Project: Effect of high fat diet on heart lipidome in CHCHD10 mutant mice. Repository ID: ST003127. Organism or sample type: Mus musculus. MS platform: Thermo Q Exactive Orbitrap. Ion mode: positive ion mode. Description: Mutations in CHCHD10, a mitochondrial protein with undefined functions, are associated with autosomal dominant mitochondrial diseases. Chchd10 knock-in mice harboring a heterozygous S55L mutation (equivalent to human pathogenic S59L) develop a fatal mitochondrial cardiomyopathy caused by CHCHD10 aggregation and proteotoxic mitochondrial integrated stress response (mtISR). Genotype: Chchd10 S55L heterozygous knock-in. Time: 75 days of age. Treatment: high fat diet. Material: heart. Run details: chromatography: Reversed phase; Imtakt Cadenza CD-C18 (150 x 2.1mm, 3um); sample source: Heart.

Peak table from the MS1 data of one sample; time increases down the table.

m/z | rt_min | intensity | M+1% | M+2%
829.677 | 19.14 | 5.1e6 | 54 | -
785.653 | 19.14 | 9.9e5 | - | -
797.654 | 19.16 | 5.0e6 | 47 | -
819.610 | 19.16 | 8.6e5 | - | -
845.675 | 19.18 | 5.7e6 | 50 | 19
782.512 | 19.18 | 3.3e6 | 39 | -
831.654 | 19.18 | 2.3e6 | 85 | -
502.498 | 19.18 | 1.4e6 | - | -
877.676 | 19.22 | 2.0e6 | - | -
385.273 | 19.22 | 1.6e6 | - | -
526.293 | 19.22 | 1.3e6 | - | -
392.292 | 19.22 | 1.0e6 | - | -
725.529 | 19.22 | 1.0e6 | - | -
560.502 | 19.22 | 9.0e5 | - | -
641.514 | 19.22 | 8.1e5 | - | -
522.597 | 19.22 | 4.6e5 | - | -
264.268 | 19.22 | 3.0e5 | - | -
582.509 | 19.24 | 5.6e6 | 53 | -
1004.796 | 19.24 | 1.5e6 | - | -
547.472 | 19.24 | 1.3e6 | - | -
842.588 | 19.24 | 1.2e6 | - | -
635.539 | 19.26 | 3.8e6 | 57 | -
714.543 | 19.26 | 1.7e6 | - | -
768.583 | 19.26 | 1.7e6 | - | -
508.282 | 19.26 | 1.3e6 | - | -
832.583 | 19.26 | 1.1e6 | - | -
868.603 | 19.26 | 8.8e5 | - | -
814.515 | 19.28 | 1.6e6 | - | -
775.631 | 19.28 | 9.3e5 | - | -
888.647 | 19.30 | 2.4e6 | - | -
774.544 | 19.30 | 2.4e6 | 58 | -
742.573 | 19.30 | 9.6e5 | - | -
890.660 | 19.30 | 9.3e5 | - | -
388.342 | 19.30 | 6.8e5 | - | -
684.555 | 19.32 | 4.2e6 | 61 | 27
822.596 | 19.32 | 2.7e6 | 60 | -
824.555 | 19.34 | 9.6e5 | - | -
586.519 | 19.34 | 9.4e5 | - | -
849.656 | 19.34 | 7.0e5 | - | -
876.587 | 19.36 | 2.0e6 | 31 | -
790.532 | 19.36 | 1.1e6 | - | -
792.588 | 19.36 | 8.8e5 | - | -
833.587 | 19.36 | 7.2e5 | - | -
797.653 | 19.37 | 2.2e6 | - | -
573.488 | 19.37 | 1.4e6 | - | -
690.578 | 19.37 | 1.2e6 | - | -
313.273 | 19.37 | 2.6e5 | - | -
812.693 | 19.39 | 1.3e6 | - | -
895.691 | 19.41 | 3.6e6 | 75 | -
1190.760 | 19.41 | 2.6e6 | - | -
372.319 | 19.41 | 1.2e6 | - | -
591.498 | 19.41 | 8.9e5 | - | -
795.671 | 19.43 | 1.2e6 | - | -
848.650 | 19.43 | 1.2e6 | - | -
550.628 | 19.43 | 8.6e5 | - | -
781.590 | 19.45 | 5.3e6 | 18 | -
764.559 | 19.45 | 4.3e6 | - | -
881.676 | 19.45 | 1.8e6 | 65 | -
846.635 | 19.45 | 1.0e6 | - | -
805.627 | 19.45 | 9.3e5 | - | -
832.522 | 19.47 | 4.3e6 | 51 | -
629.551 | 19.47 | 2.7e6 | 51 | -
844.652 | 19.47 | 7.1e5 | - | -
391.284 | 19.47 | 6.6e5 | - | -
311.258 | 19.47 | 6.0e5 | - | -
524.576 | 19.49 | 1.6e6 | 39 | -
867.653 | 19.49 | 9.0e5 | - | -
613.556 | 19.49 | 6.5e5 | - | -
742.537 | 19.49 | 4.7e5 | - | -
758.568 | 19.51 | 5.0e6 | 47 | -
339.289 | 19.51 | 7.0e5 | - | -
388.342 | 19.51 | 5.5e5 | - | -
551.631 | 19.53 | 5.2e5 | - | -
639.496 | 19.55 | 5.4e6 | 39 | -
732.553 | 19.55 | 5.2e6 | 49 | -
676.526 | 19.55 | 4.7e6 | 48 | -
655.469 | 19.55 | 3.2e6 | 45 | -
960.769 | 19.55 | 2.3e6 | 47 | -
531.408 | 19.55 | 2.3e6 | - | -
662.573 | 19.55 | 1.5e6 | - | -
633.580 | 19.55 | 5.0e5 | - | -
723.510 | 19.57 | 3.9e6 | - | -
716.595 | 19.57 | 3.8e6 | 46 | -
607.391 | 19.57 | 1.2e6 | - | -
685.436 | 19.57 | 1.0e6 | - | -
849.272 | 19.57 | 9.0e5 | - | -
736.544 | 19.59 | 4.5e6 | 45 | 15
918.684 | 19.59 | 3.5e6 | 66 | 33
800.555 | 19.59 | 3.2e6 | 51 | -
611.540 | 19.59 | 3.1e6 | 62 | -
708.511 | 19.59 | 2.9e6 | 52 | -
502.292 | 19.59 | 1.3e6 | - | -
484.282 | 19.59 | 1.2e6 | - | -
748.562 | 19.59 | 1.1e6 | - | -
392.292 | 19.59 | 1.1e6 | - | -
725.526 | 19.59 | 9.7e5 | - | -
361.273 | 19.59 | 7.3e5 | - | -
473.398 | 19.60 | 3.4e6 | - | -
853.679 | 19.60 | 1.3e6 | - | -
490.425 | 19.64 | 2.4e6 | - | -
788.735 | 19.66 | 4.5e6 | - | -
474.402 | 19.68 | 1.4e6 | - | -
800.104 | 19.72 | 2.4e6 | - | -
781.623 | 19.74 | 4.8e6 | 48 | -
845.608 | 19.76 | 1.6e6 | - | -
826.572 | 19.78 | 4.9e6 | 62 | 22
540.534 | 19.78 | 1.8e6 | - | -
890.662 | 19.78 | 1.7e6 | - | -
768.587 | 19.78 | 8.6e5 | - | -
705.562 | 19.80 | 2.4e6 | - | -
735.572 | 19.80 | 9.3e5 | - | -
655.565 | 19.82 | 3.3e6 | 52 | -
844.606 | 19.82 | 3.0e6 | - | -
818.563 | 19.83 | 5.6e6 | 50 | -
815.714 | 19.83 | 2.5e6 | - | -
587.539 | 19.83 | 9.1e5 | - | -
734.604 | 19.85 | 1.5e6 | - | -
515.413 | 19.87 | 5.9e6 | 31 | -
532.439 | 19.87 | 5.4e6 | 29 | -
625.518 | 19.87 | 1.3e6 | - | -
641.513 | 19.87 | 1.0e6 | - | -
313.273 | 19.87 | 1.0e6 | - | -
783.627 | 19.87 | 6.6e5 | - | -
872.684 | 19.87 | 6.2e5 | - | -
660.556 | 19.89 | 4.6e6 | 45 | -
750.538 | 19.89 | 4.6e6 | 45 | -
798.635 | 19.89 | 3.8e6 | 58 | -
534.524 | 19.89 | 2.4e6 | - | -
916.745 | 19.89 | 1.9e6 | - | -
535.528 | 19.89 | 1.5e6 | - | -
731.607 | 19.89 | 1.1e6 | - | -
791.581 | 19.89 | 1.0e6 | - | -
721.593 | 19.89 | 7.5e5 | - | -
834.538 | 19.89 | 6.0e5 | - | -
943.720 | 19.89 | 6.0e5 | - | -
588.544 | 19.89 | 2.4e5 | - | -
833.650 | 19.91 | 3.9e6 | 61 | -
852.586 | 19.91 | 3.4e6 | 53 | 29
552.535 | 19.91 | 2.2e6 | 44 | -
582.594 | 19.91 | 1.3e6 | 37 | -
282.279 | 19.91 | 9.6e5 | - | -
667.530 | 19.91 | 8.2e5 | 33 | -
735.606 | 19.91 | 8.0e5 | - | -
873.687 | 19.91 | 5.6e5 | - | -
610.625 | 19.93 | 2.2e6 | 28 | -
814.694 | 19.93 | 1.8e6 | - | -
747.608 | 19.93 | 1.5e6 | - | -
846.634 | 19.93 | 1.2e6 | 60 | -
1075.067 | 19.93 | 1.1e6 | - | -
775.545 | 19.93 | 8.1e5 | - | -
679.470 | 19.93 | 8.1e5 | - | -
824.107 | 19.93 | 6.2e5 | - | -
870.617 | 19.93 | 4.7e5 | - | -
383.330 | 19.93 | 4.5e5 | - | -
736.543 | 19.93 | 4.3e5 | - | -
852.646 | 19.95 | 4.6e6 | 47 | 19
559.517 | 19.95 | 3.4e6 | 38 | -
689.510 | 19.95 | 2.8e6 | 53 | -
663.495 | 19.95 | 1.6e6 | 49 | -
584.561 | 19.95 | 1.1e6 | - | -
575.490 | 19.95 | 9.2e5 | 53 | -
581.572 | 19.95 | 8.8e5 | - | -
595.588 | 19.95 | 8.6e5 | - | -
817.555 | 19.95 | 7.2e5 | - | -
596.609 | 19.95 | 7.0e5 | 57 | -
858.599 | 19.95 | 6.9e5 | - | -
860.612 | 19.95 | 6.5e5 | - | -
712.582 | 19.95 | 3.7e5 | - | -
804.589 | 19.97 | 3.7e6 | 64 | -
766.536 | 19.97 | 1.1e6 | - | -
724.563 | 19.97 | 9.4e5 | 48 | -
798.538 | 19.97 | 6.5e5 | 76 | -
921.591 | 19.97 | 6.1e5 | - | -
835.655 | 19.97 | 5.4e5 | - | -
824.555 | 19.97 | 4.9e5 | - | -
736.585 | 19.97 | 4.3e5 | - | -
612.182 | 19.97 | 4.1e5 | - | -
772.523 | 19.97 | 3.7e5 | - | -
705.486 | 19.99 | 1.4e6 | 44 | 26
775.605 | 19.99 | 1.1e6 | - | -
832.583 | 19.99 | 6.0e5 | - | -
895.574 | 19.99 | 5.8e5 | 49 | -
850.600 | 19.99 | 3.6e5 | - | -
844.644 | 20.01 | 4.5e6 | 65 | -
827.619 | 20.01 | 1.2e6 | 49 | -
585.565 | 20.01 | 5.4e5 | - | -
830.565 | 20.01 | 4.9e5 | - | -
611.185 | 20.01 | 4.5e5 | - | -
793.652 | 20.01 | 3.3e5 | - | -
771.636 | 20.01 | 3.0e5 | - | -
643.527 | 20.01 | 3.0e5 | - | -
733.619 | 20.01 | 2.5e5 | - | -
816.525 | 20.03 | 2.0e6 | 51 | 16
622.540 | 20.03 | 1.6e6 | 42 | -
578.551 | 20.03 | 1.3e6 | 35 | -
1177.780 | 20.03 | 1.1e6 | 81 | -
520.509 | 20.03 | 5.4e5 | - | -
770.606 | 20.03 | 4.2e5 | - | -
865.572 | 20.03 | 3.4e5 | - | -
717.590 | 20.03 | 2.7e5 | - | -
